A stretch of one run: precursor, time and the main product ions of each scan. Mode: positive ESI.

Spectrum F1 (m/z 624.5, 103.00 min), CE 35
- above 50% of base peak: 373.2
- 15-50%: 390.9 607.4 551.5
- 4-15%: 317.2 333.2 331.2 569.1 414.2 389.3 369.2 371.1

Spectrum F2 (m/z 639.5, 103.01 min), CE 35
- above 50% of base peak: 277.2 295.2 278.2 296.1
- 15-50%: 621.3 572.5 590.3
- 4-15%: 389.3 571.5 554.5 490.4 472.5 327.2 406.9 450.3 259.3 607.1 589.3 448.4 241.1 489.4 449.2 471.3 260.1 570.2 418.4 430.4 539.5 553.4 432.3

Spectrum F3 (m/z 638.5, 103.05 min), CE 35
- above 50% of base peak: 295.2 277.2
- 15-50%: 589.3 571.4
- 4-15%: 489.4 471.3 553.4 620.7 449.2 603.1 259.2 588.5 455.4

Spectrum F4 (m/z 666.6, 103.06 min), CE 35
- above 50% of base peak: 649.6
- 15-50%: 607.4 406.9 648.8 311.4 618.6 617.8 389.3 600.8 563.0 604.5 631.7 355.0 636.1 307.4 635.4 609.3 489.5 605.4 621.1 666.3 568.4
- 4-15%: 586.3 383.1 565.5 296.0 439.4 629.4 277.3 283.2 579.6 279.4 432.4 306.2 582.4 400.7

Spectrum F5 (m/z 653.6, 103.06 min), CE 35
- above 50% of base peak: 383.3 635.5 277.3
- 15-50%: 295.2 296.3 401.2 278.3 389.3 604.4 634.7 355.2 215.0 204.9 603.6 305.0 201.1 219.0 369.3 291.2
- 4-15%: 333.2 187.0 572.5 279.2 229.2 243.1 585.4 621.2 341.2 247.2 351.2 313.1 271.2 280.3 323.2 622.6 473.3

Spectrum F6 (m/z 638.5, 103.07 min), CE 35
- above 50% of base peak: 277.2 295.2 296.1 278.1
- 15-50%: 327.2 621.4 590.4 490.4 570.5 572.6 389.2 472.3
- 4-15%: 432.4 369.3 450.3 449.1 455.5 555.3 571.9 539.4 406.7 554.4 371.3 607.3 536.4 471.2 260.3 259.1 428.9 589.3 604.6 603.8 553.4 431.2 311.5 474.6

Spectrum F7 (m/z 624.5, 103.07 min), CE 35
- above 50% of base peak: 373.2
- 15-50%: 551.5 391.0 569.1 369.3
- 4-15%: 607.4 351.2 389.2 414.0 333.2 277.2 317.3 606.5 311.3 295.2 575.6 593.4

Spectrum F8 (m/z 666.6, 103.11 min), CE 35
- above 50% of base peak: 649.2 600.4
- 15-50%: 604.2 618.3 355.3 632.1 436.0 635.5 389.6 417.3 293.2 309.3 579.1 324.2 421.2 488.3
- 4-15%: 605.8 277.0 636.5 610.4 621.9 625.3 393.0 361.5 407.0 626.4 536.0 592.9 296.2 629.4 496.6 517.4 314.9 567.2 310.7 377.4

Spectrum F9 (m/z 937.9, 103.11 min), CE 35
- above 50% of base peak: 625.4
- 15-50%: 642.9
- 4-15%: 863.8 373.2 642.2 665.5 429.3 417.1

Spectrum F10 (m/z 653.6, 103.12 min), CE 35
- above 50% of base peak: 383.3 604.3
- 15-50%: 277.2 295.3 603.5 635.5 634.9 389.2 201.0 278.2 296.3 401.3 305.2 215.0 323.2 355.3
- 4-15%: 219.0 586.3 190.9 371.2 186.9 292.3 306.1 341.1 327.2 607.5 373.3 406.7 333.2 291.1 294.3 279.3 246.8 369.1 621.4 205.0

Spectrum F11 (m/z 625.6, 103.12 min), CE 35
- above 50% of base peak: 373.2 551.6
- 15-50%: 568.9 369.3 391.0 607.4
- 4-15%: 351.2 414.0 590.4 333.1 311.1 331.2 606.8 278.3 295.2 296.2 589.4 390.4 371.3

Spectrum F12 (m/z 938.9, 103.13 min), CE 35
- above 50% of base peak: 625.4 626.5
- 15-50%: 429.1 643.2 644.0 642.4
- 4-15%: 864.8 370.9 355.0 863.8 417.2 341.1 373.2 430.3 325.1 374.1

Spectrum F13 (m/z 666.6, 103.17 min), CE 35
- above 50% of base peak: 603.3 585.5 648.6 617.3
- 15-50%: 291.1 295.4 647.6 277.2 307.2 599.7 293.3 631.2 628.6 309.1 649.8 305.3
- 4-15%: 599.1 279.4 315.4 634.8 463.3 341.0 567.4 635.5 325.0 199.1 322.9 610.5 275.1 580.5 261.3 579.7 487.4 467.4 630.5 347.2

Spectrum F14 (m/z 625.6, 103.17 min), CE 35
- above 50% of base peak: 373.3
- 15-50%: 551.6 390.9 569.1 607.0 369.3
- 4-15%: 607.7 295.2 351.1 413.9 372.7 331.3 568.4 311.2 371.1 333.4 296.2 590.1 317.4

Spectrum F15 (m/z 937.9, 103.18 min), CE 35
- above 50% of base peak: 625.4
- 15-50%: 643.0
- 4-15%: 642.2 863.8 429.3 417.2 373.2 665.9

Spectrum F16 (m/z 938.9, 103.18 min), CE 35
- above 50% of base peak: 625.4 626.5
- 15-50%: 429.1 642.7 354.9 643.3 644.0 864.8
- 4-15%: 341.0 417.2 863.8 281.1 430.6 325.2 445.0 371.0 665.7 373.2

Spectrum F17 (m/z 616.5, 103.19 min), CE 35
- above 50% of base peak: 569.4 275.1
- 15-50%: 293.3 551.5 600.5
- 4-15%: 277.3 583.5 295.1 601.3 327.2 533.3 276.2 294.3 587.2 259.0 599.9 239.1

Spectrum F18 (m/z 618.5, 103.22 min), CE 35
- above 50% of base peak: 569.4 275.2
- 15-50%: 293.2 600.2 551.4 277.2
- 4-15%: 533.5 327.3 587.2 309.3 601.2 315.2 369.3 527.4 515.4 276.1 295.2 568.7 237.0 239.3 335.8 297.1 301.3

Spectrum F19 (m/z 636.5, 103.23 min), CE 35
- above 50% of base peak: 295.2 293.2
- 15-50%: 277.1 587.5 275.2 569.3 605.4 618.4
- 4-15%: 586.8 291.1 617.7 600.9 604.5 619.3 590.9 237.1

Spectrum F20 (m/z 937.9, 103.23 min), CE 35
- above 50% of base peak: 625.6
- 15-50%: 643.0 624.9
- 4-15%: 642.2 417.3 863.8 429.3 665.9 373.4

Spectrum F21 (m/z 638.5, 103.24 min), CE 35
- above 50% of base peak: 277.2 295.1 296.2 278.2
- 15-50%: 621.3 327.3 389.2 604.0 572.4 590.3
- 4-15%: 259.2 449.5 260.2 490.2 369.4 607.3 554.5 418.3 450.2 436.4 406.9 371.5 571.5 435.4 608.4 387.3 431.9 581.4 467.2 193.1 241.3 293.4 472.5 417.4 622.6 589.4

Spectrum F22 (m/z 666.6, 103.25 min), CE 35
- above 50% of base peak: 617.4 603.3 648.2 291.2 585.4
- 15-50%: 634.4 635.3 277.3 630.7 599.4 648.9 631.5 307.2 293.3 305.3 295.2 309.3
- 4-15%: 621.6 463.3 503.3 207.0 259.2 227.0 279.1 325.2 587.6 605.6 628.4 518.5 456.5 340.9 499.6 249.3 517.3 578.0 445.6

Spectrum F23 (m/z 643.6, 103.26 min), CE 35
- above 50% of base peak: 625.4 335.4
- 15-50%: 363.1 365.1 336.5
- 4-15%: 626.6 597.4 317.4 351.2 608.6 301.0 471.2 594.2 367.3 515.3 349.2 345.4 371.0 599.6 327.3 309.2 593.5 472.3 445.1 513.4

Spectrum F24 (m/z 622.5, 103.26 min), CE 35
- above 50% of base peak: 604.5 536.2 591.4 573.3 579.1
- 15-50%: 277.1 295.2 562.5 605.3 563.4 587.4 555.4 460.4 293.2 586.6 569.2 309.3 594.7 568.4 577.5 519.5 534.1
- 4-15%: 520.5 369.2 535.3 263.2 367.3 491.4 544.4 451.5 495.4 501.4 450.4 564.4 585.8 546.9

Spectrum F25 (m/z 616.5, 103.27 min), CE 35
- above 50% of base peak: 569.4 293.2 275.2
- 15-50%: 600.4 551.4 277.1 601.4
- 4-15%: 587.0 568.8 369.3 295.2 327.3 294.5 533.5 315.1 336.4 259.1 239.1 310.3 439.3 558.4

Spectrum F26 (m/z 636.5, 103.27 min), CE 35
- above 50% of base peak: 295.2 587.4 293.0
- 15-50%: 277.1 569.5 605.1 618.5 275.2 601.2
- 4-15%: 291.3 296.0 551.0 533.4 309.2 205.1 551.8 515.6 457.3 573.4 619.5

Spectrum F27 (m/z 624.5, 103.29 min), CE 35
- above 50% of base peak: 295.1 589.1 575.4 606.4
- 15-50%: 277.2 537.2 607.3 435.3 557.4 565.3 317.3 417.4 564.2
- 4-15%: 552.4 399.3 507.3 520.1 467.2 280.7 434.5 562.2 331.4 579.2 521.3 241.0 303.2 592.4 535.5 561.2 265.1 478.4 287.3 563.2 532.7 538.2 371.4

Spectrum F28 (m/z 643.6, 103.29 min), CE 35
- above 50% of base peak: 335.4 625.5
- 15-50%: 363.2 336.4 365.3 593.3
- 4-15%: 351.4 308.3 367.2 327.3 355.2 626.4 598.5 516.5 585.5 575.7 301.3 370.8 643.6 527.3 333.5 464.1 599.4 515.5 615.5 349.4 399.1 597.4 375.1 562.4 221.1 317.3 331.1 472.3 415.2 445.0

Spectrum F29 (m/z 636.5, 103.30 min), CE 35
- above 50% of base peak: 295.1 587.5
- 15-50%: 277.2 293.2 605.2 275.2 569.3 618.6
- 4-15%: 601.1 586.8 604.5 259.1 291.3 296.2 617.9 571.0

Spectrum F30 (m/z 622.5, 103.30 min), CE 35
- above 50% of base peak: 536.3
- 15-50%: 591.3 604.4 579.4 573.4 563.4 605.3 586.7 492.2 595.4 519.4 277.2
- 4-15%: 491.3 541.4 551.2 295.3 562.4 457.3 564.1 571.6 587.4 531.3 436.6 577.5 309.6 523.4 590.5 331.2 537.3 474.3 269.1 307.2 279.0 547.2 555.4 460.3

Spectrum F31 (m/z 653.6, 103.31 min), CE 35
- above 50% of base peak: 383.3 605.4 622.4 619.3 295.3 636.4
- 15-50%: 277.1 201.1 401.2 623.4 219.1 587.3 355.3 215.1 601.2 384.3 389.3 293.2 604.8
- 4-15%: 296.1 369.4 402.4 305.1 327.1 318.9 351.0 233.0 637.5 371.3 278.5 333.3 205.0 313.3 359.3 190.9 345.1

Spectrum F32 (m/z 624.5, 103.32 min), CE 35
- above 50% of base peak: 295.1 607.3 575.3 606.4 537.3 277.2 589.3
- 15-50%: 592.5 593.2 435.3 466.9 564.6 571.4 552.9 588.6
- 4-15%: 580.5 596.3 520.5 259.3 579.2 561.4 565.3 581.4 538.5 401.1 358.4 417.3 488.4 506.7 478.2 557.6 194.9 360.3 535.9 285.9 566.9

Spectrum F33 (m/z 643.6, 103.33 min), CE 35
- above 50% of base peak: 335.4 625.4
- 15-50%: 336.3
- 4-15%: 363.4 626.2 351.2 471.3 365.2 367.2 371.0 594.0 611.6 555.1 515.5 599.8 593.3 615.7 612.3 282.6 372.0 356.1 291.4 267.4

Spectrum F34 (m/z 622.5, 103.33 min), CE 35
- above 50% of base peak: 536.4 604.6 591.3 579.3
- 15-50%: 295.3 573.4 562.9 561.9 519.1 555.4 595.5 587.4
- 4-15%: 545.0 279.3 603.6 460.5 337.3 551.2 305.2 605.5 558.8 235.4 537.4 491.1 470.3 469.0 520.4 463.3 212.9 441.4 348.7 590.4 577.3 581.4 406.3 275.4

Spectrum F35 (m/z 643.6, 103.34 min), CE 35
- above 50% of base peak: 627.4 626.3 336.3
- 15-50%: 335.2 595.2 366.2 609.1 337.5 612.9 357.2 581.3 402.0 308.5 279.0
- 4-15%: 598.6 577.5 516.5 458.8 276.5 309.3 281.2 236.5 509.9 351.4 269.3 327.0 365.1 321.2 563.2 616.6 549.1 471.5 591.3 193.1 417.4 531.3

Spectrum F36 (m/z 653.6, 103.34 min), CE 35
- above 50% of base peak: 622.4 383.3 605.3
- 15-50%: 621.7 295.2 201.0 636.3 384.3 389.3 401.1 355.1 619.2 587.6 215.1
- 4-15%: 277.3 281.0 299.2 333.3 219.0 293.2 187.0 369.3 204.8 342.3 370.6 305.2 341.3 402.3 229.0 271.2 243.1 390.3 449.1 313.2 351.2 189.0

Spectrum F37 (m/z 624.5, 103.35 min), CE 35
- above 50% of base peak: 295.2 606.4 589.1 575.0 537.3 593.3 592.2
- 15-50%: 331.3 607.3 564.3 536.4 277.2 575.7 349.1 566.4 435.2 493.3 449.2 280.9 580.2 565.2 538.4 355.1 507.3 543.3 317.1 596.5 465.5 579.2 529.1 413.2
- 4-15%: 368.2 563.3 371.0 587.3 495.6

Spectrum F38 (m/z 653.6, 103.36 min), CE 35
- above 50% of base peak: 622.2
- 15-50%: 383.3 619.2 636.5 605.5 384.4 355.2 401.0
- 4-15%: 201.0 295.2 277.4 389.2 587.4 369.2 371.2 402.3 569.4 333.4 635.6 623.3 341.3 257.1 204.8 293.2 296.1 243.2 321.0 313.3 373.3 604.0 297.0 299.1 562.4 327.4 233.1 215.0

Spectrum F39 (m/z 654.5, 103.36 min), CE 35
- above 50% of base peak: 622.3 383.3
- 15-50%: 384.4 277.3 355.0 401.2 635.5 587.1 605.2
- 4-15%: 295.3 389.2 201.0 215.0 604.3 636.3 278.3 333.3 296.2 369.1 187.1 407.0 402.3 372.6 371.2 341.2 219.0 293.1 327.2 229.2 191.0 591.0 305.2 281.2 297.1 202.1 390.4

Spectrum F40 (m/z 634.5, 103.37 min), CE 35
- above 50% of base peak: 603.1
- 15-50%: 585.3 291.2 293.2 275.2
- 4-15%: 277.1 295.2 616.5 615.7 567.4 309.2

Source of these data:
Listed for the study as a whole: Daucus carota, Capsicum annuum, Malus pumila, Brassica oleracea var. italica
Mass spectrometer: LTQ-FT (Thermo Fisher Scientific)
Sample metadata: organism: Solanum melongena; tissue: fruit; isolate: KDRI2022_SE62_KP006
Data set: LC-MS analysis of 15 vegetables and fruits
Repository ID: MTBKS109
